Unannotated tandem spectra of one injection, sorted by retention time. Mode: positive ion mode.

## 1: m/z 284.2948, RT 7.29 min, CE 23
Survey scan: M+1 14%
mz,intensity
284.2946,999

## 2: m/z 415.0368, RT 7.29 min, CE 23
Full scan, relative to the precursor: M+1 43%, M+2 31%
mz,intensity
415.0365,999
344.9764,287
73.0468,81
91.0573,68
326.9652,37
119.0853,16
202.0656,11
345.9777,8
399.0035,8
384.3191,7
198.9302,6
385.2826,6
280.3090,6

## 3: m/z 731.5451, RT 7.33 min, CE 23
mz,intensity
184.0731,999
590.5220,48

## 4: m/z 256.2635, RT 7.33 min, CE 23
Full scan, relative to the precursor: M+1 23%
mz,intensity
256.2632,999

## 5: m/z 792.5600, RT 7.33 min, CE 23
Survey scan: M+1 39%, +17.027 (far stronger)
mz,intensity
651.5339,999
184.0733,517
607.5564,471
606.5530,116
605.5504,63
652.5367,40

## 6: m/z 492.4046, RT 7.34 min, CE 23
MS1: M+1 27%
mz,intensity
55.0519,999
103.3208,993
193.0041,947
63.1338,943
65.4433,917
53.7503,908
72.8290,887
350.5461,848
335.0352,838

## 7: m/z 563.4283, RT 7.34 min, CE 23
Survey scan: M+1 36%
mz,intensity
563.4274,999

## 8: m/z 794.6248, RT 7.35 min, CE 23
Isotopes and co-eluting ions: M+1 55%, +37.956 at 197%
mz,intensity
184.0732,999
735.4931,308
611.5003,192
653.5408,166
794.6350,149
146.9817,64
86.0963,40
589.5184,36
185.0770,27
652.5384,24

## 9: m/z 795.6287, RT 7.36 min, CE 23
mz,intensity
184.0732,999
736.4965,204
795.6357,145
612.5042,129
185.0770,87
146.9818,42
654.5450,35
86.0965,27
735.4916,20

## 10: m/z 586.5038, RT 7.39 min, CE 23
mz,intensity
586.4983,999
425.3615,602
530.3746,475
397.3310,455
474.3138,260
369.2993,153
177.1120,105
414.0519,86
89.0597,85
290.7407,80

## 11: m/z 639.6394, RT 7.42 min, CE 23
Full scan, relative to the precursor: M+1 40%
mz,intensity
501.9942,999
428.9614,962
323.6955,900

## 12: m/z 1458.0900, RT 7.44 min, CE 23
mz,intensity
734.5687,999
184.0733,923
740.5192,590
697.4780,82
164.0082,74
741.5225,38
599.5022,37
735.5708,35

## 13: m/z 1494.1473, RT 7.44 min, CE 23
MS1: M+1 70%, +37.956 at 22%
mz,intensity
184.0732,999
760.5847,305
761.5881,297
734.5690,289
735.5723,259
185.0772,52
782.5648,22

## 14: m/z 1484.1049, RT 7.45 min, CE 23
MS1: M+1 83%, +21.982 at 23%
mz,intensity
760.5848,999
184.0732,992
761.5878,54

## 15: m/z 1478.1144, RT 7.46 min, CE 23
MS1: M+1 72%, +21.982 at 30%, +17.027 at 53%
mz,intensity
760.5842,999
184.0731,926
761.5872,54
718.5740,32

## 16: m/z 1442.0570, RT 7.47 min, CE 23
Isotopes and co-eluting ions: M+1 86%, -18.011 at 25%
mz,intensity
577.5185,999
578.5221,857
361.2736,521
364.2610,231
362.2771,176
583.5079,96
584.5116,86
365.2653,69
725.5293,48
184.0734,46
724.5272,40
484.2829,31
203.1799,21
269.2269,21
579.5243,21

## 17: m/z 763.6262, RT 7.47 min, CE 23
mz,intensity
184.0732,999
185.0769,368
186.0776,242
187.0812,26

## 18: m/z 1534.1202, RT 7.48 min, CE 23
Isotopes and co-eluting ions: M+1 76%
mz,intensity
184.0731,999
760.5839,454
761.5876,379
782.5665,114
783.5709,66
185.0769,51
577.5200,49
578.5221,44
762.5906,41
784.5760,39
723.4968,29
785.5807,21

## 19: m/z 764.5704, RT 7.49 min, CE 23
mz,intensity
184.0733,999
185.0769,393
186.0777,386
102.1277,369
187.0814,84
663.4542,78
607.3903,46
623.4988,28

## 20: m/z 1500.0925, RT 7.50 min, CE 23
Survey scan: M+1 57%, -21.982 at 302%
mz,intensity
782.5663,999
783.5698,864
723.4930,244
724.4962,191
184.0732,189
599.5004,77
760.5855,67
784.5775,49
600.5038,41
361.2741,37
761.5862,27
390.2767,24
387.2889,23
577.5192,23

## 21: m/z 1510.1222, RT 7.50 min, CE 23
mz,intensity
760.5845,999
761.5876,99
782.5658,48
577.5190,28
578.5217,25

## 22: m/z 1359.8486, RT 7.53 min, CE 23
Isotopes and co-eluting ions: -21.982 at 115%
mz,intensity
1359.8479,999

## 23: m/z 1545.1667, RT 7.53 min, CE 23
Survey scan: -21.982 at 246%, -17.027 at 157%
mz,intensity
184.0732,999
760.5846,530
786.5998,515
761.5880,69
787.6030,46
782.5653,35
785.5871,23
774.5986,22
784.5798,22
198.0889,22
783.5699,21

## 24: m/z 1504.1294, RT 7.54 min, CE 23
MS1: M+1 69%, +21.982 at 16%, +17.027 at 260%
mz,intensity
184.0732,999
760.5845,543
761.5879,519
185.0770,55
787.6029,37
782.5667,31
786.5992,28
762.5903,21

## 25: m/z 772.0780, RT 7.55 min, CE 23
mz,intensity
184.0732,999
729.4827,140
164.0084,37
631.5055,33

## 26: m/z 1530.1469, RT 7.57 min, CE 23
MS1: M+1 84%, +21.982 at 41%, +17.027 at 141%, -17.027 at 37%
mz,intensity
184.0732,999
786.6002,899
787.6046,61
782.5678,56
760.5853,54
761.5880,53
783.5705,28
762.5892,23
766.5340,23
784.5783,22
185.0768,22

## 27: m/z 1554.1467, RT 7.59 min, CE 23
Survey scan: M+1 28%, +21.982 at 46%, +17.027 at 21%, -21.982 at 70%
mz,intensity
184.0733,999
786.6003,558
809.5850,412
810.5931,342
808.5819,291
760.5865,92
750.5115,90
749.5085,82
782.5654,82
761.5860,75
787.6031,53
788.5164,51
751.5141,45
625.5169,34
626.5203,33
723.4929,29
185.0770,29
783.5732,28
762.5877,27
766.5359,22

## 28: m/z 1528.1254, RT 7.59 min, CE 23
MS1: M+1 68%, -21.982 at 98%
mz,intensity
184.0732,999
760.5847,696
783.5703,469
782.5677,358
784.5779,303
724.4962,101
723.4937,90
761.5883,83
766.5364,74
786.5985,59
809.5853,55
808.5815,54
788.5215,42
599.5017,40
790.5341,38
725.4998,35
600.5051,34
185.0769,32
810.5939,28
1528.1483,27
603.5349,27
789.5211,25
787.6042,21

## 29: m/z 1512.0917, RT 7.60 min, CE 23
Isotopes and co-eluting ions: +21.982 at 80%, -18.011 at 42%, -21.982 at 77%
mz,intensity
603.5341,999
627.5341,983
767.5380,275
184.0732,261
766.5350,189
768.5430,172
786.5991,103
604.5361,64
341.3046,60
760.5865,57
761.5889,56
164.0083,52
628.5356,42
762.5910,35
724.4946,32
723.4924,30
626.5201,24
744.5556,22
625.5163,20

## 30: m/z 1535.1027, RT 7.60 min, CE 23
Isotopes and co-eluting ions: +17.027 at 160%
mz,intensity
184.0733,999
627.5343,619
786.5999,566
651.5341,490
603.5345,455
791.5381,200
767.5380,175
790.5350,155
604.5383,153
766.5344,135
760.5858,126
792.5415,112
768.5434,79
787.6038,78
164.0078,60
605.5428,56
341.3058,52
723.4951,46
808.5838,43
628.5370,42
761.5905,41
782.5667,40
809.5870,38
650.5194,37
783.5717,35
788.5186,33
748.5005,31
748.5844,31

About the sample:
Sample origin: Homo sapiens
Mass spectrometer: Thermo Orbitrap Exploris 240
Sample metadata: strain: HFF-hTERT fibroblasts; material: cultured fibroblast cells; time: 48 hours post infection; treatment: mock infection; sample source: Primary human fibroblast cells (HFF)
Dataset: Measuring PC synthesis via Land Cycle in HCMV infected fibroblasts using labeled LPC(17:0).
